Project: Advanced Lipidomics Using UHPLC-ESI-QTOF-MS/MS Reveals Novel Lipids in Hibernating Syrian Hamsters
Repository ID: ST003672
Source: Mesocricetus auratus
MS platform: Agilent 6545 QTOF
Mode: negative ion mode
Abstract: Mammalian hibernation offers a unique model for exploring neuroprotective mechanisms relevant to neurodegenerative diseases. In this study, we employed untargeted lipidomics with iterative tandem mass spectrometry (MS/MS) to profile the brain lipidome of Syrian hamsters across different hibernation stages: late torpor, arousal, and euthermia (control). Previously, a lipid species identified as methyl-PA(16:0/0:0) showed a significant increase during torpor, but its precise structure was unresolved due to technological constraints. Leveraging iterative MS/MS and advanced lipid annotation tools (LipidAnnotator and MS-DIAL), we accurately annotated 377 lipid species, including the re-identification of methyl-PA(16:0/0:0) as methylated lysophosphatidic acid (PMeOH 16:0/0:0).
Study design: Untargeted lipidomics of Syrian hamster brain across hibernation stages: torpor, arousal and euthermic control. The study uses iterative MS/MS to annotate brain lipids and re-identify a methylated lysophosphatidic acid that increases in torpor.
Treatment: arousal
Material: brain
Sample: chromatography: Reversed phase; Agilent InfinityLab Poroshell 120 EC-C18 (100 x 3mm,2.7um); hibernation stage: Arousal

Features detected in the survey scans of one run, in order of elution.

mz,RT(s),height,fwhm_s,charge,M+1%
134.989,1080,9.4e2,6,-,-
266.981,1080,9.1e2,10,-,-
120.924,1080,3.5e3,5,1,13
698.964,1080,2.3e3,4,1,18
388.999,1080,1.5e3,5,-,-
328.964,1080,1.3e3,4,-,-
616.961,1080,1.3e3,4,-,-
186.897,1080,1.3e3,3,-,-
680.916,1080,1.1e3,4,-,-
142.940,1080,1.1e3,2,-,-
762.918,1080,9.9e2,4,-,-
598.913,1080,9.9e2,4,-,-
268.928,1081,1.8e3,4,-,-
187.014,1081,1.6e3,4,-,-
204.972,1081,1.3e3,4,-,-
117.019,1081,1.2e3,10,-,-
230.966,1081,1.2e3,2,-,-
186.018,1081,9.2e2,4,-,-
180.991,1081,9.0e2,4,-,-
516.910,1081,8.0e2,3,-,-
200.945,1081,2.9e3,4,-,-
528.964,1081,1.5e3,75,-,-
106.990,1081,1.4e3,4,-,-
134.865,1081,7.7e2,9,-,-
282.949,1082,2.4e3,4,-,-
178.842,1082,2.2e3,5,-,-
149.979,1082,1.6e3,4,-,-
364.952,1082,1.6e3,5,-,-
446.958,1082,1.3e3,8,-,-
610.962,1082,1.3e3,4,-,-
222.790,1082,9.4e2,6,-,-
180.840,1082,8.9e2,6,-,-
652.950,1082,8.8e2,6,-,-
151.996,1082,4.9e3,3,-,-
172.998,1082,1.7e3,3,-,-
176.843,1082,1.3e3,6,-,-
1006.010,1082,1.1e3,5,-,-
260.874,1082,9.4e2,3,-,-
169.972,1082,9.0e2,5,-,-
228.939,1083,3.1e3,9,-,-
172.002,1083,8.0e2,4,-,-
110.008,1083,1.2e3,10,-,-
184.944,1084,3.6e3,5,-,-
111.005,1084,1.8e3,12,-,-
244.911,1084,1.2e3,4,-,-
227.942,1085,9.0e2,7,-,-
469.006,1087,8.3e2,34,-,-
102.964,1093,1.4e3,5,-,-
169.973,1098,8.3e2,39,-,-
